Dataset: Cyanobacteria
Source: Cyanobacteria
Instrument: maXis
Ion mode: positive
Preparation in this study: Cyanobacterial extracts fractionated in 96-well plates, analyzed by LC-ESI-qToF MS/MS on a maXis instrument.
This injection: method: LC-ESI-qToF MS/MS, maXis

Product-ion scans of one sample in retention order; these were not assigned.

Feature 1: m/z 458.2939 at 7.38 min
peaks = [(101.8987, 791), (106.0873, 923), (172.1190, 923), (180.7999, 676), (208.1037, 676), (211.1087, 906), (225.0786, 709), (239.0805, 807), (262.1418, 676), (264.1627, 758), (312.1203, 857), (334.1681, 775), (356.1157, 10000), (357.1179, 2108), (363.2333, 791), (379.1943, 807), (409.2292, 1186), (409.2985, 676), (413.2900, 775), (428.2173, 758), (438.2373, 791), (455.3083, 791)]

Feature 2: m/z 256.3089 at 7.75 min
peaks = [(134.9566, 6060), (143.9946, 9088), (155.0652, 6968), (158.0032, 5456), (159.1158, 6214), (169.0255, 6665), (170.0101, 7577), (172.9994, 10000), (174.0690, 7577), (176.9718, 7274), (186.1797, 5302), (189.1239, 6968), (205.1023, 5456), (208.1861, 7423), (209.0887, 7121), (214.9142, 4242), (217.1621, 5456), (219.1314, 7577), (228.1454, 5605)]

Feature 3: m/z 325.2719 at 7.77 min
peaks = [(105.8575, 5197), (131.0807, 5066), (156.1389, 5846), (159.1034, 6363), (181.1608, 7795), (197.0742, 5197), (211.0763, 7795), (233.1566, 6494), (246.1595, 5714), (254.9574, 5714), (254.9891, 7143), (262.1636, 6753), (272.1228, 5456), (277.1124, 5714), (285.2714, 10000), (285.9238, 5977), (286.3101, 8703), (292.9251, 6104), (304.8319, 5197), (323.2165, 7795), (323.2603, 4934), (323.3548, 6104)]

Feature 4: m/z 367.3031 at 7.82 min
peaks = [(125.0984, 4307), (129.0895, 4232), (130.0000, 3771), (131.0824, 3617), (156.1475, 5000), (168.9505, 3925), (172.1102, 3846), (225.0479, 3461), (235.1358, 3617), (241.1611, 3617), (243.0903, 3846), (285.1232, 3771), (285.1602, 3771), (287.3124, 6156), (306.1394, 3771), (324.9904, 3461), (325.2098, 10000), (326.2246, 3617), (327.2158, 3461), (330.2783, 3539), (365.1346, 4385), (365.1920, 4846)]

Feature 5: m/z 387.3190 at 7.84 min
peaks = [(110.0380, 811), (135.0772, 1674), (217.1200, 4363), (218.1223, 1648), (219.0972, 798), (221.1120, 1635), (232.1060, 669), (233.1593, 695), (258.1574, 10000), (259.1594, 965), (261.1484, 811), (261.1826, 721), (271.1659, 682), (275.1572, 1544), (288.1554, 695), (299.1613, 7129), (300.1666, 2445), (339.1837, 708), (368.3776, 682), (369.2381, 2959), (370.2473, 1017), (385.2875, 1750)]

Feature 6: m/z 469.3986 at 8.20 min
peaks = [(105.0722, 1675), (151.9749, 1369), (159.1101, 1453), (185.1322, 1396), (190.0849, 1396), (210.1366, 1564), (212.2391, 1229), (213.1678, 1285), (316.1846, 1341), (327.1631, 1872), (347.1155, 1201), (378.1610, 1201), (392.3591, 1313), (397.9965, 1229), (401.2387, 1592), (416.2087, 1396), (449.3304, 1285), (466.5326, 10000), (467.0590, 1285), (467.2980, 1313), (467.5374, 5950), (467.7990, 1341)]

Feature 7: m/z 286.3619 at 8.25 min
peaks = [(145.0970, 1965), (150.9977, 1617), (177.1644, 1573), (184.0724, 1879), (184.1129, 1573), (202.8675, 1965), (207.1300, 2533), (207.1816, 2009), (220.9321, 1879), (223.0899, 2578), (225.2207, 2097), (226.2279, 1835), (231.9659, 1965), (243.2294, 10000), (244.0336, 2228), (244.2368, 2403), (245.2381, 1835), (248.1544, 2053), (254.2163, 1879), (268.3007, 2666), (270.7314, 1965), (284.2925, 3146)]

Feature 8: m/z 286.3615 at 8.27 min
peaks = [(103.0773, 1163), (116.1084, 1142), (139.1073, 939), (163.0579, 939), (165.1637, 939), (178.0502, 959), (207.1014, 857), (207.1243, 1102), (223.0912, 1326), (225.2245, 1265), (226.2279, 1020), (232.1037, 959), (243.2335, 10000), (244.2376, 1367), (244.8799, 837), (250.1680, 1000), (253.2244, 959), (261.2462, 1898), (267.1870, 918), (284.1083, 1081), (284.2906, 1306), (284.3292, 1572)]

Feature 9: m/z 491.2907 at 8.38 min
peaks = [(148.0819, 4722), (164.1137, 3704), (188.1196, 3982), (226.9530, 3704), (235.1282, 3982), (273.0144, 3796), (288.9170, 4443), (348.1909, 5093), (355.1122, 6943), (356.9195, 3796), (357.1037, 3889), (391.2003, 4260), (400.2857, 3704), (428.2215, 3704), (444.1840, 9443), (445.1866, 3982), (446.1837, 3796), (460.5479, 5093), (475.2567, 3611), (488.3653, 4167), (489.2937, 3518), (489.3444, 10000)]

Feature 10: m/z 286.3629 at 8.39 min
peaks = [(92.1196, 4319), (144.0934, 5453), (161.1337, 5339), (166.1666, 5000), (193.9942, 4772), (196.0898, 4886), (201.8527, 4091), (207.1029, 3977), (207.2031, 5000), (220.7731, 4658), (220.9315, 10000), (220.9594, 3977), (234.0695, 6819), (237.1192, 9661), (237.9522, 6363), (243.2243, 3977), (248.0807, 4658), (253.2147, 3523), (257.0496, 7386), (267.2113, 5228), (274.1325, 4433), (284.2922, 5000)]

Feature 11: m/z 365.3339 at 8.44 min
peaks = [(127.8660, 356), (142.0278, 356), (149.0929, 814), (152.0841, 350), (165.0915, 350), (179.1107, 381), (193.1504, 337), (221.1508, 362), (222.1598, 1195), (226.9552, 534), (237.1476, 718), (251.1631, 528), (253.8697, 369), (263.1619, 10000), (264.1639, 3083), (266.0163, 337), (280.1596, 413), (321.2642, 464), (331.1482, 362), (347.2533, 1208), (347.8342, 337), (348.2569, 845)]

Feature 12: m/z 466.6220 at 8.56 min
peaks = [(117.0704, 9156), (147.0807, 10000), (163.1208, 7289), (173.1288, 7120), (203.9990, 6951), (217.1221, 7458), (245.1871, 6782), (255.1329, 9831), (275.1982, 7969), (283.2086, 7289), (327.9325, 7969), (352.2756, 6951), (357.0615, 8307), (366.1588, 7631), (393.2054, 7800), (397.2368, 6951), (397.2804, 7969), (426.7598, 6782), (449.2947, 7458), (463.2970, 6951), (464.3857, 7120), (464.7846, 6951)]

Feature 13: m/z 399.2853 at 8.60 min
peaks = [(93.0697, 5000), (107.0557, 5444), (121.0288, 4776), (150.0864, 10000), (179.1293, 4888), (194.8939, 5220), (203.1077, 4668), (205.1178, 5000), (210.0869, 5557), (258.1682, 4668), (259.1188, 5664), (271.2053, 4888), (287.3128, 5332), (301.9972, 5000), (307.0500, 4776), (318.7898, 5000), (335.9820, 6001), (359.1746, 5444), (364.7401, 5664), (368.7494, 5776), (370.2106, 4888), (391.4635, 4888)]

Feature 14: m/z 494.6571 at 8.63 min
peaks = [(95.0655, 2182), (155.0964, 3636), (158.9617, 2546), (220.9425, 2605), (226.9491, 4788), (235.1007, 2726), (276.9083, 2847), (282.1352, 3091), (288.9218, 10000), (369.2430, 2970), (385.1700, 2242), (392.3150, 2484), (399.0365, 2182), (399.2234, 3271), (418.2193, 2605), (422.4387, 2484), (439.2624, 2242), (449.8486, 3212), (457.0313, 3150), (457.3250, 2363), (460.2747, 2484), (492.7952, 2667)]

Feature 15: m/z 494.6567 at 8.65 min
peaks = [(175.1435, 5916), (177.1058, 5351), (189.1666, 9434), (197.1316, 5773), (199.9750, 7323), (209.9431, 6056), (226.9535, 5633), (247.0642, 5773), (279.1085, 5351), (287.1212, 8590), (288.9146, 10000), (352.0676, 6056), (359.9112, 5351), (365.3835, 5494), (378.8265, 6195), (416.1270, 5773), (423.1633, 6478), (427.2875, 5494), (437.2380, 6900), (469.7934, 6900), (471.2654, 6761), (472.9172, 6618)]

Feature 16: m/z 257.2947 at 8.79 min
peaks = [(103.0733, 8509), (107.0845, 5289), (129.0884, 6552), (131.1063, 10000), (139.1113, 5979), (140.9812, 5172), (145.1224, 9082), (159.1370, 5979), (163.1470, 4944), (173.0843, 6440), (173.1576, 6095), (181.1617, 5403), (188.9816, 5058), (193.1252, 6095), (207.1118, 6552), (207.1920, 5058), (207.2121, 6324), (209.1905, 4828), (215.1998, 6785), (219.2128, 6897), (235.1307, 5979), (237.2164, 5403)]

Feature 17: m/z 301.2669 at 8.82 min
peaks = [(104.0746, 441), (105.0805, 547), (107.0855, 480), (125.1040, 441), (139.1513, 451), (159.1396, 499), (165.1680, 461), (168.1430, 499), (187.1543, 480), (202.1878, 1324), (206.0364, 585), (207.1749, 480), (231.1684, 480), (239.2341, 662), (240.2405, 3098), (257.2467, 2994), (258.2503, 10000), (259.2535, 1650), (275.2544, 787), (276.2621, 767), (298.2848, 470), (299.2745, 470)]

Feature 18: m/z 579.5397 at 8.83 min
peaks = [(87.9077, 548), (137.1281, 518), (159.1170, 408), (166.2029, 398), (192.1365, 478), (207.1119, 448), (298.0639, 418), (300.0772, 488), (301.2107, 10000), (302.1700, 398), (302.2120, 1973), (335.2198, 418), (341.1925, 488), (347.1883, 508), (352.2646, 408), (362.7359, 438), (421.1790, 498), (477.3361, 428), (510.3177, 398), (555.2502, 498), (575.4446, 468), (576.3854, 518)]

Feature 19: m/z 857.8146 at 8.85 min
peaks = [(106.0411, 844), (246.1577, 826), (301.2097, 10000), (319.2202, 807), (320.0563, 844), (335.2823, 734), (349.2314, 936), (394.2092, 826), (429.2062, 899), (431.1750, 807), (487.2971, 771), (491.3074, 753), (494.5501, 1248), (525.2573, 972), (551.2612, 753), (581.3995, 807), (654.4023, 826), (673.6063, 826), (688.3703, 862), (718.5066, 753), (824.1816, 753), (854.6442, 844)]

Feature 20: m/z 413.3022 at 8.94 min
peaks = [(163.1490, 10000), (180.1538, 6721), (231.0812, 7191), (260.1421, 7812), (274.0349, 8909), (295.0659, 6877), (301.2013, 9065), (331.1631, 6407), (332.7330, 6251), (334.1612, 6877), (335.2917, 6251), (338.2480, 5781), (351.2838, 6251), (352.1646, 7191), (372.1667, 6094), (373.2655, 9222), (379.2952, 9379), (380.2376, 6251), (388.1991, 6564), (389.1956, 6877), (390.2642, 6721), (411.2737, 6564)]

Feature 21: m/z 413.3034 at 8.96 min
peaks = [(97.9472, 9277), (202.1261, 10000), (204.9130, 5941), (265.2512, 6232), (273.2580, 7247), (274.8921, 6956), (280.8065, 6520), (301.2081, 6812), (308.8631, 7535), (317.1721, 6232), (322.7251, 6520), (329.6835, 5797), (331.7137, 6668), (334.2376, 5941), (344.0112, 6520), (367.2326, 7103), (368.2290, 7247), (371.1686, 6668), (373.1625, 5941), (378.2301, 6232), (406.1080, 6956), (410.1888, 7247)]

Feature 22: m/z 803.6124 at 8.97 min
peaks = [(143.0282, 320), (175.1119, 320), (184.0828, 393), (185.0778, 352), (189.0845, 475), (198.9855, 418), (202.1251, 369), (226.9510, 443), (288.9178, 336), (289.2663, 352), (320.1384, 336), (341.2742, 361), (412.2833, 328), (413.2264, 10000), (413.7576, 369), (414.2294, 3828), (415.2209, 2131), (416.2188, 623), (426.7527, 328), (535.1278, 344), (537.3259, 344), (800.5979, 574)]

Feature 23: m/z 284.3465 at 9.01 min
peaks = [(94.0728, 1485), (102.0896, 1353), (109.1025, 1538), (111.1319, 1778), (121.1017, 2122), (125.0918, 3077), (135.1154, 2546), (139.1102, 3289), (143.1044, 1379), (149.1269, 1459), (149.1519, 1963), (153.1300, 3104), (163.1440, 2228), (167.1409, 2254), (171.1371, 2122), (177.1686, 1565), (213.1917, 2812), (242.2472, 1512), (247.2419, 10000), (248.2510, 1910), (265.2531, 5067), (266.2561, 1644)]

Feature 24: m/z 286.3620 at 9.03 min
peaks = [(79.9857, 931), (95.0868, 1286), (107.0867, 931), (122.0997, 975), (123.0824, 1685), (124.0846, 1109), (135.1152, 1064), (135.1337, 1020), (136.1164, 1618), (150.1352, 953), (157.1028, 1064), (163.1438, 1241), (169.1045, 865), (176.1059, 931), (191.1780, 842), (197.1788, 1241), (220.9356, 998), (224.2470, 1086), (248.2397, 1773), (266.2631, 1308), (284.2935, 10000), (284.3295, 2483)]

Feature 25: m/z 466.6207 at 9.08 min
peaks = [(135.0736, 7627), (138.1017, 7627), (181.9557, 7969), (207.1522, 7123), (218.0709, 7627), (220.0293, 9833), (243.1723, 6952), (344.3098, 6781), (349.1791, 7460), (353.8392, 8136), (363.7225, 9491), (365.9880, 7289), (367.3179, 7123), (372.0933, 8649), (398.8891, 7627), (425.7703, 10000), (429.2430, 6781), (443.8662, 6614), (456.2527, 6781), (463.2672, 7627), (463.3031, 8478), (463.7862, 9324)]

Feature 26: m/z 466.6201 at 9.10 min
peaks = [(208.9949, 7538), (219.0884, 6885), (219.9139, 7211), (231.1563, 7211), (242.2817, 10000), (253.9043, 7211), (271.3199, 6719), (299.1885, 6885), (310.9644, 7050), (318.7043, 8688), (341.9429, 7211), (346.1694, 8362), (347.2625, 7377), (410.2725, 8854), (420.7462, 7377), (431.3107, 6885), (431.8109, 7211), (434.8143, 7869), (441.2450, 7050), (447.3230, 8854), (463.8114, 8031), (464.2015, 8688)]

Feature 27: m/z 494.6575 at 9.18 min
peaks = [(128.1450, 4548), (173.1497, 4548), (174.0648, 4548), (204.0900, 4444), (226.9500, 10000), (242.2872, 7680), (257.1107, 5456), (271.3299, 4548), (285.0301, 5153), (288.9221, 7780), (294.9285, 4444), (295.1301, 5456), (334.9174, 4647), (381.2657, 4444), (381.2986, 8282), (384.2987, 4344), (413.7300, 4950), (455.1276, 5456), (456.1334, 5253), (457.1310, 6971), (473.8004, 5456), (488.7250, 4344)]

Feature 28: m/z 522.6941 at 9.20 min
peaks = [(199.1084, 8571), (211.0918, 8571), (221.1138, 7860), (237.2197, 7322), (287.8460, 7143), (307.1581, 8392), (311.1646, 8930), (320.8539, 7501), (373.6917, 8034), (409.1770, 7322), (421.3181, 6964), (426.9452, 7681), (428.7482, 10000), (433.1437, 8034), (443.1493, 7143), (454.4350, 9462), (481.3273, 8034), (485.1990, 8213), (519.3670, 7322), (519.5030, 8751), (520.5939, 7322), (522.6866, 7681)]

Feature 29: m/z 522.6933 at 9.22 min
peaks = [(59.0001, 5694), (126.0967, 6389), (161.8222, 6111), (223.2676, 5556), (233.1214, 5556), (243.1414, 6944), (265.0177, 5556), (286.1572, 5556), (318.8611, 6944), (323.2184, 6389), (374.1808, 6528), (374.7122, 7361), (384.6700, 8750), (387.9752, 5556), (414.3746, 6250), (430.3695, 5556), (441.3167, 5972), (452.1982, 10000), (455.2502, 6667), (462.1977, 5278), (479.2082, 6250), (507.5081, 8611)]

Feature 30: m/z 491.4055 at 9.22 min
peaks = [(152.0383, 6782), (191.1422, 6949), (203.9056, 6442), (220.9395, 6270), (243.1228, 10000), (243.2841, 6609), (268.2998, 7461), (288.9228, 7628), (298.3427, 6949), (309.1811, 8986), (314.1876, 5935), (363.7833, 6442), (365.1434, 6270), (404.7733, 7461), (422.9786, 6782), (448.2711, 5935), (451.2296, 6949), (451.7666, 6949), (488.3475, 6270)]

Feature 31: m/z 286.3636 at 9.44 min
peaks = [(77.0423, 5472), (107.0862, 6207), (114.9587, 3683), (137.1299, 4315), (142.0698, 3788), (155.9890, 4105), (157.1020, 3893), (167.0783, 3683), (184.0790, 3893), (185.0685, 3998), (195.1376, 3683), (220.9353, 6207), (229.1296, 4633), (230.1067, 6842), (235.1024, 4210), (235.8964, 5997), (243.2313, 4420), (252.2033, 4528), (261.8863, 5472), (274.1188, 4633), (284.2881, 10000), (284.3206, 3893)]

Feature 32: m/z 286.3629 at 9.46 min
peaks = [(104.9817, 2500), (155.1799, 3581), (175.1530, 2634), (176.0629, 2838), (217.1420, 2432), (220.9355, 5540), (241.0410, 3242), (242.1607, 2364), (243.8825, 2702), (254.0399, 2838), (270.9749, 2702), (284.2511, 2838), (284.2928, 10000)]

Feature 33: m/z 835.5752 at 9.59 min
peaks = [(116.0541, 517), (158.9649, 517), (172.1169, 839), (184.0740, 966), (218.1026, 5347), (219.1063, 977), (221.1016, 563), (226.9496, 1288), (427.8536, 529), (428.2159, 540), (429.2022, 10000), (430.2068, 2115), (431.2028, 966), (432.2281, 644), (463.2752, 517), (493.3238, 667), (522.5995, 540), (552.5190, 529), (565.1548, 529), (702.8699, 632), (765.5247, 678), (785.4806, 506)]

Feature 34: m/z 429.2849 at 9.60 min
peaks = [(116.0496, 1176), (157.0500, 577), (158.9660, 513), (172.1148, 834), (186.1128, 513), (218.1032, 10000), (219.1050, 2522), (220.1002, 1218), (221.1874, 502), (226.9500, 2661), (241.0074, 502), (309.2258, 577), (312.2990, 791), (315.2353, 588), (365.0474, 545), (383.3275, 502), (385.1718, 534), (385.2366, 491), (399.1983, 502), (427.2282, 577), (427.2999, 684), (429.2817, 566)]

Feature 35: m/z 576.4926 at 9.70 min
peaks = [(137.0553, 5187), (140.0819, 7591), (144.0811, 4936), (200.9626, 5821), (226.9470, 7340), (254.2870, 5443), (267.1684, 5187), (276.8006, 4936), (402.8355, 5694), (410.8755, 5187), (442.8720, 4681), (444.8635, 4430), (447.2369, 4681), (447.3210, 5694), (454.4031, 5566), (531.3606, 4681), (573.3387, 5949), (573.3917, 7340), (573.4349, 5566), (573.9088, 10000), (574.3208, 4553), (574.3993, 6706)]

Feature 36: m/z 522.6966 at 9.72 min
peaks = [(173.0991, 8309), (184.8896, 7693), (226.9478, 6615), (231.2005, 6615), (252.8798, 5999), (266.2776, 6307), (271.3152, 6615), (299.3522, 7536), (316.1781, 7228), (320.8658, 6923), (367.2011, 5845), (389.8407, 6461), (420.7726, 7077), (430.9117, 6307), (447.8343, 7844), (456.9302, 6769), (477.1684, 6153), (498.6047, 6615), (513.2864, 7077), (519.9174, 6769), (520.5129, 7536), (520.5756, 10000)]

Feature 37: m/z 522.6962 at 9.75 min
peaks = [(91.9018, 6768), (135.0475, 5997), (163.0717, 6150), (182.8902, 6611), (217.1213, 6611), (238.9105, 6611), (268.2919, 6307), (298.3514, 8767), (304.1750, 5997), (305.3214, 6611), (320.8596, 8306), (321.8728, 6611), (354.9051, 6150), (386.1643, 6150), (388.8733, 10000), (405.8547, 6921), (476.7605, 7535), (496.3150, 9686), (508.4294, 6307), (519.3572, 6768), (520.3337, 7230), (520.5754, 8767)]

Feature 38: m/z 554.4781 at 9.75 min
peaks = [(158.9683, 5847), (188.1021, 7273), (201.1291, 5196), (205.1026, 5584), (210.1205, 7273), (225.1676, 6885), (240.1055, 6105), (243.1277, 7014), (249.0968, 9224), (255.2114, 5847), (282.9029, 7923), (284.1058, 6493), (298.3033, 5584), (329.8585, 6756), (418.0181, 7665), (433.2453, 5325), (465.8948, 6105), (534.5537, 5455), (551.3376, 10000), (551.6339, 6364), (552.6439, 5976), (552.8824, 7014)]

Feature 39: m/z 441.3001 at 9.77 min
peaks = [(95.0824, 2312), (226.9528, 4354), (238.8951, 2097), (256.2234, 2043), (273.0260, 10000), (274.0368, 2528), (318.2946, 2097), (358.1177, 2151), (368.2129, 2205), (371.1917, 2580), (372.8173, 2366), (373.1631, 2151), (385.8124, 2043), (413.9431, 2259), (420.2181, 2205), (422.3340, 2151), (427.3916, 2043), (430.4580, 2528), (438.3302, 3280), (438.4677, 2528), (438.7636, 2420), (439.5134, 2043)]

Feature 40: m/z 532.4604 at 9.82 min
peaks = [(158.9641, 4465), (173.1512, 4951), (176.9717, 4758), (181.1070, 5435), (226.9499, 5630), (228.9512, 4370), (243.1207, 5728), (287.1049, 4175), (313.1382, 4661), (318.7980, 4465), (335.2758, 4854), (339.1338, 4370), (395.7258, 5049), (403.2779, 4758), (494.3161, 4272), (521.3634, 6797), (521.8604, 4563), (522.3793, 4465), (529.3152, 4563), (529.8779, 7959), (530.5201, 10000), (530.8799, 5146)]

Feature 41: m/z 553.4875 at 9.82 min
peaks = [(135.0470, 4945), (158.9653, 5282), (161.1304, 4945), (226.9502, 4384), (231.1910, 5169), (243.1766, 4945), (249.1180, 4270), (299.1486, 4721), (362.9268, 4270), (368.2729, 4945), (393.2147, 5282), (416.8703, 4384), (420.8990, 5169), (461.1932, 4607), (481.8216, 4721), (486.8494, 4497), (497.5335, 5058), (524.9837, 4831), (543.3716, 8877), (550.6193, 7755), (551.3618, 10000), (551.9033, 5058)]

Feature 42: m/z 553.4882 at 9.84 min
peaks = [(116.1221, 4808), (158.9604, 4423), (173.1566, 5095), (214.1547, 5482), (242.0392, 4326), (256.1178, 4326), (263.1239, 4038), (281.2346, 4038), (319.2107, 4808), (352.9052, 4326), (353.8853, 4038), (441.8989, 4038), (469.1598, 4038), (508.5495, 5482), (511.2547, 3941), (528.0025, 4615), (543.3815, 4808), (550.6226, 4615), (551.3477, 10000), (551.4016, 8554), (551.6165, 7400), (551.8394, 4808)]

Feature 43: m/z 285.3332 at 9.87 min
peaks = [(103.0754, 8554), (104.0800, 4553), (123.1167, 5332), (125.1299, 4665), (139.1245, 4665), (149.1311, 8219), (173.1481, 5443), (187.1684, 9106), (191.1572, 5108), (201.1860, 6997), (209.1143, 4888), (209.1892, 10000), (215.8850, 4665), (216.9228, 5108), (223.2033, 7772), (229.2113, 4888), (230.2117, 5555), (243.2362, 5220), (260.0755, 5000), (260.1526, 5775), (265.1775, 5220), (283.2228, 5555)]

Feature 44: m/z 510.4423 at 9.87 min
peaks = [(156.9818, 1205), (191.1847, 993), (199.1269, 1347), (210.1141, 993), (246.8554, 1158), (268.2618, 993), (268.2911, 993), (272.1906, 1087), (273.1798, 1064), (301.9950, 1300), (358.2787, 969), (400.4495, 1087), (453.7955, 1134), (469.3577, 1064), (473.2330, 1039), (500.3617, 1039), (501.7148, 1134), (507.3258, 1937), (507.8638, 1300), (508.5423, 5437), (508.5778, 10000), (508.8049, 1371)]

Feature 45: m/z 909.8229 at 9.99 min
peaks = [(162.0638, 3405), (226.9509, 10000), (245.1043, 2908), (294.9434, 3191), (296.9153, 3050), (303.8963, 2908), (320.8691, 3616), (362.9212, 3830), (379.7295, 3334), (410.4911, 3971), (420.9186, 2908), (430.9125, 3334), (451.3058, 2908), (522.6125, 3616), (523.6027, 2838), (524.5731, 2979), (634.8801, 2908), (685.4483, 2908), (852.2839, 3120), (870.4831, 2908), (895.5858, 3475), (909.8148, 2979)]

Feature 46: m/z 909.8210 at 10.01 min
peaks = [(158.9582, 3654), (182.0809, 2100), (218.9137, 1891), (226.9512, 10000), (283.0200, 1891), (348.1998, 1891), (360.2900, 1765), (362.9329, 1765), (397.9336, 2185), (430.9102, 2143), (456.1440, 1765), (494.5585, 2311), (566.8878, 1974), (634.8762, 3613), (683.7947, 2058), (703.8549, 1849), (770.8395, 3739), (770.8861, 1765), (771.8289, 1765), (829.9225, 1765), (845.5433, 1765), (907.4733, 2143)]

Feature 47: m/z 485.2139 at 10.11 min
peaks = [(49.8987, 362), (116.0505, 1689), (172.1141, 10000), (172.1712, 446), (173.1171, 2981), (174.1122, 706), (197.9695, 362), (204.0979, 436), (210.1062, 409), (218.1032, 956), (312.2877, 390), (352.8986, 390), (356.2675, 418), (439.1336, 854), (439.1850, 436), (441.1256, 780), (442.1331, 724), (442.8711, 390), (482.2908, 455), (482.3870, 381), (482.5587, 566), (483.3972, 436)]

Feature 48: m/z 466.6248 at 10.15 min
peaks = [(214.2510, 5737), (242.2876, 4919), (243.2918, 6719), (270.3064, 7048), (352.8082, 5737), (371.1701, 6719), (393.9812, 7706), (402.8390, 6066), (420.0870, 7539), (433.9036, 7215), (449.4528, 5737), (462.3315, 5737), (464.3121, 10000)]

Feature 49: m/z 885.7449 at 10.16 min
peaks = [(226.9487, 435), (301.1379, 314), (342.8100, 216), (411.4763, 212), (413.2650, 3503), (414.2707, 789), (492.5467, 326), (494.5644, 6475), (495.2994, 10000), (495.5694, 2111), (496.3029, 2896), (496.5690, 891), (497.3061, 722), (645.2359, 200)]

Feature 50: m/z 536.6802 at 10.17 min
peaks = [(138.9863, 621), (159.0107, 636), (190.8769, 679), (229.8076, 564), (234.9600, 607), (285.3344, 1171), (288.9223, 665), (299.3005, 650), (326.3327, 578), (329.9267, 535), (367.7695, 578), (381.0772, 535), (397.9173, 564), (401.8132, 607), (413.2659, 867), (447.3374, 650), (449.3727, 564), (493.2037, 607), (495.3014, 10000), (495.4103, 578), (496.2434, 592), (496.3044, 3049)]

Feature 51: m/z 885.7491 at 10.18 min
peaks = [(158.9653, 301), (197.2303, 289), (226.9508, 401), (273.1074, 284), (302.1450, 356), (362.9299, 340), (364.9388, 317), (413.2649, 2261), (413.3157, 289), (413.3469, 317), (414.2610, 362), (430.9121, 284), (441.2962, 278), (494.5664, 10000), (495.2994, 5908), (495.5681, 4014), (496.3011, 1620), (496.5756, 980), (496.7126, 289), (497.3062, 1276), (499.2128, 289), (683.2050, 301)]

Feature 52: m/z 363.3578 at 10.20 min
peaks = [(59.9172, 1267), (158.9641, 5140), (184.8884, 1303), (226.9512, 10000), (232.1721, 1303), (251.0374, 1830), (299.1550, 1303), (361.0105, 1338), (361.1390, 1725), (361.2298, 1549)]

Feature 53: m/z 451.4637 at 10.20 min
peaks = [(187.0357, 612), (226.9589, 597), (275.1267, 965), (337.2715, 628), (341.2485, 797), (354.2964, 582), (371.1729, 842), (380.8663, 582), (383.1534, 643), (402.2788, 674), (413.2634, 10000), (414.2659, 2006), (414.3908, 659), (416.1671, 674), (433.0861, 659), (442.1112, 888), (449.3376, 582)]

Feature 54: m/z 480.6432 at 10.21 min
peaks = [(132.0983, 2667), (182.0507, 3400), (219.1101, 2333), (227.9493, 2400), (228.2258, 2532), (228.2739, 2333), (242.9312, 3066), (268.2972, 3200), (292.2051, 3265), (311.2917, 4399), (333.1943, 2600), (352.1608, 2400), (364.3000, 2468), (371.1633, 2400), (413.2656, 10000), (414.2702, 5533), (415.2681, 2267), (431.2781, 3200), (452.2911, 2333), (466.2622, 2333), (478.1673, 2400), (478.7811, 2799)]

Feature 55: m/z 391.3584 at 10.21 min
peaks = [(109.0988, 677), (121.0285, 1490), (148.9511, 783), (148.9899, 602), (149.0228, 10000), (150.0291, 1039), (158.9651, 617), (163.0177, 572), (167.0325, 3269), (174.1238, 723), (226.9545, 1024), (251.0437, 708), (252.8727, 648), (253.8832, 572), (261.1674, 783), (267.2226, 723), (279.0455, 828), (279.1557, 1024), (350.0130, 844), (351.1756, 677), (377.1625, 632), (389.1707, 617)]

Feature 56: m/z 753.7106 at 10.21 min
peaks = [(105.0729, 861), (184.0701, 738), (235.1380, 791), (276.2336, 703), (300.9510, 949), (301.1396, 1898), (363.2848, 10000), (364.2872, 2847), (365.2963, 703), (388.8460, 1283), (413.2654, 5288), (414.2664, 2461), (415.2764, 1283), (454.2910, 703), (608.8748, 756), (709.3853, 967), (710.3713, 1160), (731.8055, 809), (740.6718, 773), (750.5192, 1494), (751.5060, 931), (751.5682, 791)]

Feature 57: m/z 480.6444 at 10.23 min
peaks = [(173.0253, 3332), (177.0880, 2431), (188.0495, 2569), (198.2290, 3055), (201.2553, 4095), (226.9483, 2708), (228.2731, 2848), (254.2765, 3055), (350.1061, 2777), (363.8177, 2777), (365.3301, 2777), (413.2658, 10000), (414.2713, 3125), (439.3080, 2917), (440.2070, 4237), (477.3496, 3055), (478.3432, 3125), (478.5634, 2848)]

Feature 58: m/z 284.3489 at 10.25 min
peaks = [(89.9939, 7912), (137.1290, 7706), (145.0901, 10000), (155.1069, 8539), (164.0608, 8539), (189.1669, 8539), (243.1510, 9579), (245.8738, 8539), (258.8950, 9373), (282.1987, 8123)]

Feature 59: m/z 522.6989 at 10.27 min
peaks = [(158.9648, 6200), (184.8943, 9365), (204.9218, 5570), (226.9492, 6457), (259.8597, 5063), (270.3096, 9239), (271.3209, 6709), (318.9036, 4937), (320.8624, 10000), (325.1387, 5948), (344.0992, 5570), (357.1558, 6200), (388.8465, 6457), (389.9370, 4682), (391.2388, 6074), (391.2939, 5318), (398.3919, 4937), (451.3735, 6200), (474.3186, 5444), (476.0321, 5444), (482.6721, 4937), (520.3326, 5444)]

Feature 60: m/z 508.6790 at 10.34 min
peaks = [(147.0771, 5065), (226.9526, 10000), (238.9130, 5065), (268.3005, 5586), (300.8958, 5586), (306.8897, 5065), (354.0829, 5586), (366.4225, 5195), (381.2043, 5843), (382.1957, 5065), (401.7721, 5326), (411.3849, 5717), (413.2757, 5456), (417.2355, 5973), (421.8251, 5843), (437.0626, 5843), (459.0923, 5326), (465.4247, 5717), (492.5428, 5065), (496.3794, 6625), (506.5617, 5195), (506.8130, 5326)]
